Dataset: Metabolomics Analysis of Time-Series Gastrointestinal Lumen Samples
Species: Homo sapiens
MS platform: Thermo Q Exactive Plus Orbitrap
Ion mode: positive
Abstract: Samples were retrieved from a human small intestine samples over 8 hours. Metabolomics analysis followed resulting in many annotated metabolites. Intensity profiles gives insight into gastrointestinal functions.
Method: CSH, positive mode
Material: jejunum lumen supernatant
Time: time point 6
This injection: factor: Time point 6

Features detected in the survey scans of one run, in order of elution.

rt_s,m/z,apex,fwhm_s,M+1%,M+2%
2,213.2301,1.2e5,2,-,-
2,214.9558,1.2e5,2,-,-
3,214.0677,1.3e5,5,-,-
3,198.1773,2.2e5,3,-,-
3,243.2440,9.4e4,4,-,-
6,198.1899,2.3e5,4,-,-
7,158.0348,8.9e4,4,-,-
10,144.9827,3.3e5,13,-,-
10,214.1164,1.5e5,11,-,-
11,214.0646,1.1e5,4,-,-
11,214.1508,3.4e5,6,-,-
12,198.1773,2.5e5,12,-,-
13,198.1786,1.6e5,4,-,-
14,215.1057,8.1e4,11,-,-
16,214.0345,4.5e5,16,-,-
16,198.1786,1.7e5,3,-,-
16,197.1682,9.9e4,26,-,-
17,184.1817,9.1e4,4,-,-
17,158.0353,8.7e4,10,-,-
17,260.1520,8.3e4,7,-,-
18,146.9809,1.5e5,5,-,-
18,214.0643,8.1e4,5,-,-
19,214.1129,1.4e5,14,-,-
20,135.1020,5.0e5,2,-,-
21,214.0678,8.9e4,4,-,-
23,214.1501,3.0e5,4,-,-
23,249.0548,1.6e5,2,-,-
23,298.1620,9.3e4,2,-,-
23,196.1214,8.7e4,6,-,-
23,236.1684,5.4e5,3,-,-
23,214.1472,4.8e5,10,-,-
23,367.1225,4.2e5,2,-,-
23,166.0729,3.7e5,2,-,-
23,165.0764,3.5e5,2,-,-
23,331.1876,3.5e5,2,-,-
23,312.1306,3.3e5,2,-,-
23,378.1772,3.0e5,2,-,-
23,335.0960,2.9e5,2,-,-
23,317.0680,2.7e5,2,-,-
23,129.0550,2.1e5,2,-,-
23,330.1193,2.0e5,2,-,-
23,527.1600,2.0e5,2,-,-
23,147.0657,1.4e5,2,-,-
23,163.0394,1.4e5,2,-,-
23,325.1142,1.3e5,2,-,-
23,127.0394,1.3e5,2,-,-
23,302.1417,1.2e5,3,-,-
23,214.1127,1.1e5,3,-,-
23,461.2741,9.0e4,2,-,-
24,180.0873,4.5e5,3,-,-
24,160.0973,4.1e5,2,-,-
24,275.0860,3.2e5,2,-,-
24,182.0820,3.1e5,2,-,-
24,277.0913,2.9e5,2,-,-
24,417.1168,2.7e5,2,-,-
24,299.0749,2.6e5,2,-,-
24,188.0712,2.6e5,5,-,-
24,247.0606,2.6e5,3,-,-
24,198.0981,2.4e5,3,-,-
24,611.1992,2.4e5,2,-,-
24,335.0751,2.3e5,2,-,-
24,138.0555,2.1e5,3,-,-
24,348.0549,2.1e5,3,-,-
24,319.1010,1.8e5,2,-,-
24,360.1664,1.8e5,4,-,-
24,305.0859,1.8e5,3,-,-
24,258.1107,1.7e5,2,-,-
24,399.1277,1.6e5,2,-,-
24,545.2024,1.6e5,2,-,-
24,540.2461,1.5e5,3,-,-
24,340.1249,1.5e5,3,-,-
24,145.0500,1.5e5,2,-,-
24,595.2181,1.5e5,1,-,-
24,245.0753,1.5e5,2,-,-
24,611.1629,1.3e5,3,-,-
24,469.1702,1.1e5,2,-,-
24,381.1172,1.1e5,2,-,-
24,289.0913,1.1e5,2,-,-
24,496.1835,1.0e5,2,-,-
24,412.2108,9.0e4,2,-,-
24,481.1874,8.8e4,2,-,-
24,287.0747,5.2e5,2,-,-
24,463.1593,5.0e5,2,-,-
24,301.1193,4.6e5,5,-,-
24,539.1913,4.5e5,2,-,-
24,385.1332,3.6e5,2,-,-
24,233.0642,3.5e5,2,-,-
24,215.0643,3.5e5,1,-,-
24,833.3018,2.9e5,3,-,-
24,245.0652,2.8e5,3,-,-
24,369.1170,2.7e5,2,-,-
24,569.2019,2.4e5,2,-,-
24,259.0808,2.4e5,2,-,-
24,350.2552,2.4e5,3,-,-
24,425.1433,2.3e5,2,-,-
24,415.1010,2.3e5,2,-,-
24,447.1643,2.3e5,1,-,-
24,419.1538,2.2e5,3,-,-
24,325.0909,2.2e5,2,-,-
24,275.0747,1.9e5,1,-,-
